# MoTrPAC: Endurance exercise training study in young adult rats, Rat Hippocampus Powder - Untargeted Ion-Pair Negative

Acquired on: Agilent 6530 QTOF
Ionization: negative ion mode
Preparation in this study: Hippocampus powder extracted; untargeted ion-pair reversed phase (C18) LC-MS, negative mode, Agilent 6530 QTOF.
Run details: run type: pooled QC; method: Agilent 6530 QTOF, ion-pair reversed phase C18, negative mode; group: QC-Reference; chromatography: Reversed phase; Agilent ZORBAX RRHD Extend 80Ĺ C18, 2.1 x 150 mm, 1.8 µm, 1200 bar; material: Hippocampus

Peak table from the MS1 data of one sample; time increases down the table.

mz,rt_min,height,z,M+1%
618.019,13.09,1.1e3,-,-
909.052,13.09,1.0e3,-,-
644.035,13.09,8.9e2,-,-
663.026,13.10,1.9e3,-,-
649.040,13.10,1.8e3,-,-
597.036,13.10,1.7e3,-,-
577.028,13.10,1.6e3,-,-
583.033,13.10,1.6e3,-,-
559.025,13.10,1.5e3,-,-
385.272,13.10,1.4e3,-,-
141.017,13.10,1.4e3,-,-
501.030,13.10,1.3e3,-,-
547.041,13.10,1.2e3,-,-
724.031,13.10,1.1e3,-,-
656.040,13.10,1.0e3,-,-
790.032,13.10,9.9e2,-,-
668.046,13.10,9.1e2,-,-
657.038,13.12,2.4e3,-,-
839.035,13.12,1.9e3,-,-
143.108,13.12,1.6e3,-,-
650.034,13.12,1.4e3,-,-
885.042,13.12,1.3e3,-,-
688.040,13.12,1.2e3,-,-
674.048,13.12,1.2e3,-,-
533.032,13.12,1.2e3,-,-
945.050,13.12,1.1e3,-,-
951.059,13.12,9.2e2,-,-
801.998,13.12,9.0e2,-,-
698.025,13.12,8.8e2,-,-
776.045,13.12,8.7e2,-,-
541.036,13.12,8.4e2,-,-
749.052,13.14,2.0e3,-,-
599.021,13.14,2.0e3,-,-
735.044,13.14,2.0e3,-,-
653.045,13.14,1.9e3,1,53
621.036,13.14,1.8e3,1,61
713.036,13.14,1.8e3,-,-
565.031,13.14,1.6e3,-,-
517.016,13.14,1.4e3,-,-
531.026,13.14,1.3e3,-,-
571.026,13.14,1.3e3,-,-
463.012,13.14,1.3e3,-,-
407.280,13.14,1.2e3,-,-
545.018,13.14,1.1e3,-,-
740.047,13.14,1.1e3,-,-
746.053,13.14,1.0e3,-,-
640.023,13.14,1.0e3,-,-
752.072,13.14,9.9e2,-,-
943.046,13.14,8.4e2,-,-
850.053,13.14,8.3e2,-,-
815.048,13.15,2.2e3,-,-
727.043,13.15,2.0e3,-,-
641.040,13.15,1.9e3,-,-
635.034,13.15,1.8e3,-,-
715.046,13.15,1.7e3,-,-
595.035,13.15,1.6e3,-,-
563.021,13.15,1.5e3,-,-
648.049,13.15,1.3e3,-,-
947.048,13.15,1.2e3,-,-
680.022,13.15,1.1e3,-,-
818.052,13.15,1.1e3,-,-
582.024,13.15,1.1e3,-,-
955.048,13.15,9.9e2,-,-
923.049,13.15,9.7e2,-,-
469.029,13.17,2.5e3,-,-
639.036,13.17,2.0e3,-,-
669.039,13.17,1.8e3,-,-
585.025,13.17,1.5e3,-,-
561.034,13.17,1.4e3,-,-
826.038,13.17,1.1e3,-,-
541.016,13.17,1.0e3,-,-
754.057,13.17,9.8e2,-,-
556.016,13.17,9.0e2,-,-
997.058,13.17,8.4e2,-,-
723.036,13.19,2.6e3,-,-
601.031,13.19,2.3e3,-,-
569.031,13.19,2.0e3,-,-
635.023,13.19,1.9e3,-,-
841.049,13.19,1.8e3,-,-
463.131,13.19,1.6e3,-,-
460.158,13.19,1.4e3,-,-
692.054,13.19,1.4e3,-,-
921.052,13.19,1.4e3,-,-
642.040,13.19,1.3e3,-,-
704.052,13.19,1.2e3,-,-
706.041,13.19,1.0e3,-,-
965.060,13.19,1.0e3,-,-
971.062,13.19,9.7e2,-,-
615.030,13.20,2.5e3,-,-
579.027,13.20,2.2e3,-,-
623.033,13.20,2.2e3,-,-
699.041,13.20,1.9e3,-,-
854.054,13.20,1.5e3,-,-
871.045,13.20,1.4e3,-,-
505.009,13.20,1.2e3,-,-
907.036,13.20,1.1e3,-,-
840.045,13.20,1.0e3,-,-
667.042,13.22,2.5e3,-,-
567.028,13.22,1.7e3,-,-
851.040,13.22,1.6e3,-,-
